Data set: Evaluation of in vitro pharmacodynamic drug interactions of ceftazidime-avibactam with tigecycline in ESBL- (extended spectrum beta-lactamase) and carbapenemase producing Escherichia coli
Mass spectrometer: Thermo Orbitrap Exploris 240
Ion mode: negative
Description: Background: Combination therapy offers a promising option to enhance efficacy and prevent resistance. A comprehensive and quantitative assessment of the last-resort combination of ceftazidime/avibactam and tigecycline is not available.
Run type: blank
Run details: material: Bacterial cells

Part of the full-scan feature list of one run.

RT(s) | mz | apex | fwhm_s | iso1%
813 | 73.030 | 4.2e5 | 6 | -
813 | 298.922 | 3.4e4 | 16 | -
814 | 156.991 | 4.0e5 | 4 | -
815 | 346.027 | 5.4e4 | 128 | -
815 | 132.868 | 2.0e5 | 10 | -
815 | 182.922 | 3.1e4 | 54 | -
818 | 146.966 | 6.7e5 | 5 | -
818 | 83.025 | 3.5e5 | 3 | -
819 | 89.024 | 2.9e5 | 3 | -
820 | 91.030 | 8.2e4 | 131 | -
820 | 136.863 | 5.1e4 | 19 | -
821 | 61.018 | 1.9e6 | 4 | -
822 | 65.015 | 2.0e5 | 23 | -
822 | 83.025 | 3.4e5 | 4 | -
823 | 141.017 | 1.6e6 | 8 | -
823 | 155.002 | 5.5e5 | 3 | -
823 | 73.030 | 4.7e5 | 47 | -
824 | 61.018 | 1.9e6 | 4 | -
824 | 156.991 | 3.9e5 | 6 | -
824 | 171.068 | 2.7e4 | 37 | -
825 | 119.017 | 1.7e5 | 3 | -
827 | 132.868 | 1.8e5 | 15 | -
827 | 141.017 | 1.6e6 | 7 | -
827 | 146.966 | 9.2e5 | 9 | -
827 | 83.025 | 4.1e5 | 6 | -
829 | 156.991 | 3.9e5 | 11 | -
830 | 155.002 | 6.2e5 | 8 | -
830 | 89.024 | 3.1e5 | 25 | -
830 | 106.041 | 1.1e5 | 4 | -
830 | 60.020 | 4.8e4 | 5 | -
831 | 61.995 | 4.5e4 | 9 | -
833 | 83.025 | 4.0e5 | 5 | -
834 | 146.966 | 9.6e5 | 7 | -
835 | 83.025 | 3.7e5 | 2 | -
835 | 61.020 | 5.4e4 | 2 | -
836 | 61.990 | 4.5e4 | 8 | -
837 | 134.895 | 2.9e5 | 2 | -
837 | 61.995 | 3.5e4 | 8 | -
839 | 156.991 | 4.0e5 | 4 | -
839 | 171.068 | 2.6e4 | 17 | -
